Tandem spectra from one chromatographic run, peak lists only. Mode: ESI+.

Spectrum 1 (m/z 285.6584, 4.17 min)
Less abundant, 10-50%: 104.107 109.038 131.003 136.936 141.945 149.009 154.942 167.022 180.955 183.994 185.076 192.874 193.918 198.965 210.965 224.001 226.012 228.977 240.094 246.992 249.907 254.998 262.899 267.838 273.002 276.053 276.812 276.871 280.098 283.272
Abundant, >50%: 184.075 277.155

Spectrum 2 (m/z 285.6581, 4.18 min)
Less abundant, 10-50%: 86.099 106.091 112.992 125.000 133.104 135.915 162.949 166.065 167.049 175.150 181.972 186.982 192.913 194.933 196.929 199.936 210.204 210.972 228.951 233.899 239.241 243.139 247.113 253.874 255.000 258.026 259.911 261.901 268.158 268.265 274.013 276.874 277.142
Abundant, >50%: 184.076

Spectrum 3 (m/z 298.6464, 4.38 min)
Less abundant, 10-50%: 95.083 131.002 136.930 153.168 167.048 172.102 176.918 177.119 183.176 184.070 184.888 185.076 193.159 198.966 199.168 200.972 222.990 224.910 226.933 230.875 233.843 240.101 240.999 246.910 249.106 250.931 273.007 273.993 276.081 281.123 287.251 289.762
Abundant, >50%: 233.900 280.879 284.912 290.158

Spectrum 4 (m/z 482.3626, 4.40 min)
Low abundance, <10%: 105.109 124.999 145.082 166.069 171.096 176.976 184.047 224.102 231.049 253.035 264.920 271.711 308.240 318.078 321.108 330.772 332.085 350.812 385.767 399.076 399.875 405.312 409.088 415.155 418.853 436.078 448.549 448.989 459.771 471.251 478.177
Less abundant, 10-50%: 86.098 104.108 184.075 480.342
Abundant, >50%: 482.361

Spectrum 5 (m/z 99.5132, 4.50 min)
Less abundant, 10-50%: 87.004 88.024 97.010
Abundant, >50%: 88.004

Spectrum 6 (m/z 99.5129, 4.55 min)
Less abundant, 10-50%: 77.015 79.002 87.004 89.002 96.008 98.006
Abundant, >50%: 97.010

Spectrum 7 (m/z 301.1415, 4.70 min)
Low abundance, <10%: 109.106 147.079 148.939 161.134 166.967 177.064 183.175 216.026 217.889 225.886 226.043 228.871 232.894 235.897 240.234 254.242 258.289 258.884 262.004 262.110 266.901 276.956 281.227 295.016
Less abundant, 10-50%: 169.132 184.967 258.914 267.894
Abundant, >50%: 301.138

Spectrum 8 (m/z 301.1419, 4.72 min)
Low abundance, <10%: 77.005 100.933 182.977 228.981 230.893 231.001 237.896 239.148 240.238 243.894 253.906 255.891 263.261 272.102 275.151 276.889 282.245 289.890 297.060 298.913
Less abundant, 10-50%: 254.249 270.971
Abundant, >50%: 301.145

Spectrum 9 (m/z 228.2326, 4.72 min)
Low abundance, <10%: 88.079 115.964 124.953 129.974 138.107 142.990 146.959 157.882 164.956 170.021 171.024 178.000 180.979 181.015 184.029 185.210 185.993 186.956 187.955 204.878 222.028
Less abundant, 10-50%: 186.982 204.035 204.964
Abundant, >50%: 228.232

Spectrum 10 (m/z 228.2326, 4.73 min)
Low abundance, <10%: 88.070 89.940 115.947 117.984 119.980 129.971 133.928 178.956 181.001 181.954 185.987 186.090 186.976 187.976 188.024 202.956 207.965 209.129 216.238 221.901 222.904
Less abundant, 10-50%: 145.956 163.940 204.964
Abundant, >50%: 228.235

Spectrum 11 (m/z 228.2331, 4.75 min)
Low abundance, <10%: 114.972 118.967 119.973 125.096 127.019 128.954 141.951 142.031 145.951 149.921 154.992 157.206 161.955 163.927 163.958 175.022 176.906 183.976 186.950 196.932 210.926 218.049
Less abundant, 10-50%: 204.968
Abundant, >50%: 228.234

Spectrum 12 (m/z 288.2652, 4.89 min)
Low abundance, <10%: 113.136 120.964 131.049 133.065 185.927 192.845 193.016 196.977 213.884 220.879 222.916 224.911 226.217 226.899 228.288 232.873 240.105 253.925 254.898 256.806 257.124 263.886 263.934 265.883 266.890 267.948 268.827 271.063 281.912
Less abundant, 10-50%: 218.936 229.232 264.894
Abundant, >50%: 228.234

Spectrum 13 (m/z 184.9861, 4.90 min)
Low abundance, <10%: 114.971 116.963 117.928 118.967 119.974 128.988 135.949 139.995 141.002 142.989 151.973 163.953 164.997 169.974 181.978
Less abundant, 10-50%: 143.958 145.952 160.978 163.085 174.154 179.985 181.950
Abundant, >50%: 117.979 161.970

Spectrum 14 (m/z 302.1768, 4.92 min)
Low abundance, <10%: 226.890 239.912 261.995 300.167
Less abundant, 10-50%: 118.923 125.004 130.026 136.937 143.111 184.074 190.967 198.965 213.190 213.832 227.197 230.894 233.871 240.220 241.106 252.956 255.254 258.021 268.965 272.999 277.938 278.012 281.058 281.693 282.153 282.249 283.197 291.173 294.916 299.678
Abundant, >50%: 240.090 300.234

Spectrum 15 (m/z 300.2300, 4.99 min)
Low abundance, <10%: 117.995 184.075 210.976 217.882 219.018 234.029 249.911 253.910 262.135 263.872 271.918 280.207 288.231
Less abundant, 10-50%: 121.105 214.941 230.883 232.899 234.843 234.890 235.852 235.892 240.096 252.919 258.286 258.895 260.909 269.168 270.044 270.156 273.973
Abundant, >50%: 300.232

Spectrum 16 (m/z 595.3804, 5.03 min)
Low abundance, <10%: 87.046 104.107 142.027 155.071 159.041 184.070 189.977 199.095 204.017 219.066 243.132 271.152 276.997 294.860 303.887 336.269 375.983 390.082 405.129 415.323 458.388 472.959 473.550 485.927 509.248 510.973 522.987 523.268 528.286 540.364 544.624 545.716 592.459 593.434 593.801
Abundant, >50%: 595.385

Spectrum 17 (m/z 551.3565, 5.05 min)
Low abundance, <10%: 104.109 181.029 184.075 185.947 209.041 222.098 247.935 315.942 327.963 332.865 335.023 344.916 350.744 357.783 381.099 399.998 412.975 427.198 431.874 441.511 465.089 466.201 481.659 497.753 499.993 508.606 524.372 527.512 528.981 538.005 539.276 548.360 548.397 549.319
Less abundant, 10-50%: 528.000
Abundant, >50%: 551.355

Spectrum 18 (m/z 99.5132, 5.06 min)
Less abundant, 10-50%: 74.938 88.006 97.028 98.008
Abundant, >50%: 87.006 96.011 97.006

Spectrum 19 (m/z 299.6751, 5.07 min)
Less abundant, 10-50%: 104.109 111.116 131.001 133.974 135.969 140.958 150.056 158.038 159.039 180.959 198.971 199.936 216.974 221.041 228.972 233.868 233.895 234.901 234.974 235.867 236.992 250.912 251.897 252.944 269.923 273.020 279.915 282.161 282.242 284.309 287.775 288.956 298.168
Abundant, >50%: 184.073 291.173 299.674

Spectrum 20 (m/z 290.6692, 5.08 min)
Less abundant, 10-50%: 95.084 104.110 113.135 123.119 140.146 163.994 169.049 174.952 184.042 192.959 209.938 216.974 228.974 240.101 256.027 258.007 259.014 272.985
Abundant, >50%: 83.023 83.076 85.102 86.098 156.139 184.078 198.981 199.934 255.101 269.008 282.168 288.972 289.152

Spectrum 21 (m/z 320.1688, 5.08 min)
Less abundant, 10-50%: 83.086 112.991 117.016 118.915 136.934 147.994 153.159 169.027 176.917 184.074 187.009 191.110 198.968 199.940 228.929 228.975 236.244 249.257 259.016 267.271 272.975 273.181 274.037 278.257 282.173 290.899 291.173 292.679 294.718 309.164 310.154 312.090 314.029 320.173
Abundant, >50%: 299.672 308.663

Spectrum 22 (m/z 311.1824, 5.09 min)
Less abundant, 10-50%: 81.068 83.090 95.088 99.115 111.122 125.003 140.899 157.034 159.029 172.918 185.076 188.927 193.050 197.936 237.995 256.009 257.000 258.002 268.267 272.988 273.996 274.018 276.022 289.141 291.078 291.174 291.838 298.161 298.202 309.130
Abundant, >50%: 109.103 184.074 240.098 307.162 309.160 309.664

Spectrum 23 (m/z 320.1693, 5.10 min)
Less abundant, 10-50%: 109.099 161.902 167.045 172.953 180.953 181.012 184.920 192.868 206.046 210.948 240.104 253.871 258.043 259.121 267.294 272.966 274.038 282.170 284.028 291.164 291.681 292.186 296.053 300.174 300.294 302.178 308.017 309.167 310.159 311.190 314.027 318.210 318.669 320.170
Abundant, >50%: 184.074 299.679

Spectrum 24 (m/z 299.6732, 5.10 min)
Less abundant, 10-50%: 104.109 105.071 123.116 132.988 149.013 164.945 167.049 181.164 192.964 198.969 207.998 210.974 221.885 225.074 241.902 248.883 251.906 254.994 255.896 256.041 257.032 274.010 281.243 281.860 281.902 282.273 285.177 290.047 290.909 291.687 296.052
Abundant, >50%: 158.040 184.074 291.169

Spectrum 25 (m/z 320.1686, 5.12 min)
Less abundant, 10-50%: 86.093 91.966 104.100 139.025 158.018 160.044 180.954 184.072 240.096 250.218 253.988 254.990 256.023 266.916 267.260 269.964 272.876 282.175 290.914 302.173 308.757 308.859 309.102 310.166
Abundant, >50%: 184.058 198.970 259.009 291.168 300.175 309.164 314.031

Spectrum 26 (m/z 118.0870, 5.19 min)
Low abundance, <10%: 94.942 112.951
Abundant, >50%: 118.086

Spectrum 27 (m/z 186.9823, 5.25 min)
Less abundant, 10-50%: 84.959 114.970 117.983 119.954 119.976 128.963 139.006 145.009 145.180 145.958 153.954 161.970 162.977 163.008 165.137 165.967 174.119 176.107 181.007 182.983 186.985
Abundant, >50%: 163.964 181.952 181.975

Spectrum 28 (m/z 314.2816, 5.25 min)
Low abundance, <10%: 74.951 82.945 145.101 156.894 189.859 206.924 254.935 258.109 297.258
Less abundant, 10-50%: 95.091 99.079 114.095 131.167 135.113 149.062 155.974 170.152 172.090 220.960 232.903 237.217 255.252 270.921 271.313 273.705 274.074 274.980 281.044 281.254 290.978 292.863 292.932 295.228 297.330 309.990
Abundant, >50%: 254.247

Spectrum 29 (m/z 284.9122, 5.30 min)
Low abundance, <10%: 133.974 156.890 190.876 192.910 193.240 194.900 200.019 206.865 208.891 214.910 220.865 226.030 228.900 232.908 233.907 235.896 243.897 244.263 246.916 256.896 259.893 261.872 268.264 277.848 278.869 278.910 283.270
Less abundant, 10-50%: 101.058 116.971 236.883 243.251 251.908 261.898 279.911 283.125
Abundant, >50%: 242.250

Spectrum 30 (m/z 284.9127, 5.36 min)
Low abundance, <10%: 140.989 154.959 171.139 190.878 198.918 202.013 210.882 210.914 212.837 224.125 228.230 229.088 232.862 233.905 238.857 241.829 241.865 241.908 242.217 244.237 256.889 259.899 261.866 262.897 263.862 281.901
Less abundant, 10-50%: 197.054 228.896 243.251 261.897 263.893 279.908 280.889 283.282
Abundant, >50%: 242.247

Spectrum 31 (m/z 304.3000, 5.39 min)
Low abundance, <10%: 97.944 104.109 129.972 168.950 179.926 184.881 192.933 220.909 224.976 228.933 231.070 242.247 242.294 260.062 262.795 262.967 265.895 275.889 276.893 278.960 279.914 280.959 286.177 288.963
Less abundant, 10-50%: 200.203
Abundant, >50%: 304.301

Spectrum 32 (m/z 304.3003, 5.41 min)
Low abundance, <10%: 80.949 119.088 121.102 129.070 137.012 145.009 149.131 162.995 176.149 177.164 180.917 189.884 209.170 214.824 220.898 246.848 247.873 248.932 252.887 260.832 262.934 292.915
Less abundant, 10-50%: 153.941 217.039 238.890 283.112
Abundant, >50%: 304.303

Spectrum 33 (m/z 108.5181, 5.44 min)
Less abundant, 10-50%: 85.996 87.006 97.008 98.903
Abundant, >50%: 98.014 105.017

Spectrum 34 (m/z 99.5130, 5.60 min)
Less abundant, 10-50%: 88.007 90.951 96.010 98.011
Abundant, >50%: 97.009

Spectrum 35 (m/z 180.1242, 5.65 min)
Less abundant, 10-50%: 95.088 120.065 129.975 135.117 155.936 166.051
Abundant, >50%: 140.955 155.973 157.932 178.125

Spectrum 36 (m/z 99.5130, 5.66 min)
Low abundance, <10%: 87.001
Less abundant, 10-50%: 96.008 97.030 98.009
Abundant, >50%: 88.008 97.010

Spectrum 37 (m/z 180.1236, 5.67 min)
Less abundant, 10-50%: 102.936 123.115 137.113 139.097 143.958 147.118 157.933 157.974 160.035 160.108 161.129 171.017 172.862 172.971 176.927 177.044 177.203 177.837 177.984 178.050
Abundant, >50%: 178.122

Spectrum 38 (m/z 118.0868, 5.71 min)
Low abundance, <10%: 76.928 104.934
Abundant, >50%: 118.086

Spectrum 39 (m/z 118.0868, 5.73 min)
Low abundance, <10%: 74.933 76.935 88.004 92.950 94.944 99.046
Abundant, >50%: 118.086

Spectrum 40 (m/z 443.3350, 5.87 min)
Low abundance, <10%: 134.928 154.991 155.016 170.009 184.027 189.003 192.993 198.015 232.017 237.110 284.800 323.905 324.226 329.807 337.201 338.678 341.202 354.203 355.775 368.942 378.823 385.912 394.788 399.706 399.819 404.832 411.195 414.874 418.248 419.823 421.771 422.225 422.817 425.672 441.236
Abundant, >50%: 443.335

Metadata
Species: Mus musculus
Instrument: Bruker impact HD (Q-TOF)
Material: serum
Time: embryonic day 17.5
Study: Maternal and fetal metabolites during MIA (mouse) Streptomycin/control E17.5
